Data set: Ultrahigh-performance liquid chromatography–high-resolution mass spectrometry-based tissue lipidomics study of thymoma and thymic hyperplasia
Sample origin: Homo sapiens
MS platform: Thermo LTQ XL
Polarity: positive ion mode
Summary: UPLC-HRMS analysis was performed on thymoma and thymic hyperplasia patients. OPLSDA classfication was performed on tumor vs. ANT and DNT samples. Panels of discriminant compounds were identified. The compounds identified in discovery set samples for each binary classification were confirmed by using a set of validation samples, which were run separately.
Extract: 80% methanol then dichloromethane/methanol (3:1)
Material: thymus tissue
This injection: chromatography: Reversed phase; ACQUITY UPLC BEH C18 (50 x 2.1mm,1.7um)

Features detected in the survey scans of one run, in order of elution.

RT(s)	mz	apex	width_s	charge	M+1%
536	790.534	7.6e3	9	1	44
536	761.569	4.3e3	14	-	-
536	810.576	3.8e3	6	-	-
536	676.679	3.3e3	16	-	-
536	618.398	3.2e3	12	-	-
536	659.543	3.1e3	12	-	-
536	284.295	2.9e3	53	-	-
536	241.566	2.8e3	12	-	-
538	151.061	4.1e3	46	-	-
538	488.394	3.5e3	38	-	-
538	769.693	2.9e3	7	-	-
538	362.151	2.8e3	15	-	-
539	384.360	1.4e4	23	-	-
539	429.393	1.2e4	52	-	-
539	658.539	8.7e3	9	-	-
539	795.571	7.4e3	12	-	-
539	550.627	6.5e3	13	-	-
539	768.528	5.4e3	11	-	-
539	810.631	4.2e3	14	-	-
539	279.094	3.7e3	34	-	-
539	213.005	3.4e3	83	-	-
540	608.608	3.3e4	12	-	-
540	429.392	8.9e3	29	-	-
540	771.562	8.1e3	15	-	-
540	384.364	6.6e3	15	-	-
540	768.590	6.5e3	14	-	-
540	746.560	5.5e3	9	-	-
540	780.633	5.1e3	41	-	-
540	444.398	4.6e3	81	-	-
540	768.603	4.5e3	17	-	-
540	117.102	3.8e3	22	-	-
540	151.096	3.8e3	18	-	-
540	734.589	3.7e3	5	-	-
540	312.017	3.7e3	37	-	-
540	786.709	3.5e3	6	-	-
540	430.422	3.0e3	11	-	-
540	161.107	2.9e3	15	-	-
541	198.168	1.1e4	17	-	-
542	786.547	5.0e3	7	-	-
542	627.505	3.7e3	14	-	-
542	788.588	3.1e3	9	-	-
543	384.315	3.0e3	16	-	-
544	161.071	4.7e3	35	-	-
544	429.426	4.3e3	13	-	-
544	158.118	3.1e3	13	-	-
545	429.432	6.5e3	11	-	-
545	200.039	5.4e3	10	-	-
545	344.228	3.6e3	6	-	-
545	664.456	3.5e3	15	-	-
545	330.264	2.8e3	9	-	-
546	796.620	9.7e3	21	1	57
546	174.055	3.6e3	19	-	-
546	117.138	3.1e3	21	-	-
549	582.592	6.2e3	19	1	38
549	209.097	2.8e3	120	-	-
550	733.621	6.4e3	21	1	44
550	966.225	3.0e3	6	-	-
550	156.138	3.0e3	7	-	-
551	822.634	3.8e3	22	-	-
551	121.124	3.0e3	6	-	-
552	384.357	1.6e4	95	-	-
552	635.642	3.9e3	10	-	-
552	589.543	3.8e3	10	-	-
552	589.590	3.2e3	17	-	-
553	786.538	3.6e3	17	-	-
553	875.578	3.4e3	14	-	-
553	409.017	3.2e3	25	-	-
553	128.070	2.8e3	36	-	-
554	198.168	1.1e4	4	-	-
554	152.071	3.0e3	6	-	-
555	606.592	1.8e4	12	-	-
555	200.037	7.5e3	19	-	-
555	552.533	4.5e3	9	-	-
555	168.016	2.8e3	8	-	-
556	611.548	2.5e4	13	1	29
556	627.521	9.2e3	12	1	43
556	423.308	6.4e3	11	-	-
556	662.655	5.2e3	19	1	47
556	131.118	3.1e3	28	-	-
558	836.615	2.8e4	17	1	46
558	714.543	2.0e4	14	1	42
558	198.166	1.3e4	26	-	-
558	972.906	7.9e3	10	1	68
558	607.595	6.9e3	13	-	-
558	689.195	6.7e3	14	-	-
558	338.325	6.0e3	11	-	-
558	820.619	5.5e3	19	-	-
558	339.337	4.2e3	5	-	-
558	690.688	3.7e3	9	-	-
558	634.603	3.2e3	11	-	-
558	331.340	3.1e3	43	-	-
559	905.935	1.3e4	14	-	-
559	712.233	1.2e4	13	1	70
559	1112.159	5.8e3	8	-	-
559	786.654	5.2e3	15	-	-
559	111.055	5.1e3	12	-	-
559	178.037	4.9e3	33	-	-
559	590.556	4.8e3	12	-	-
559	1111.155	4.6e3	16	-	-
559	800.139	4.5e3	26	-	-
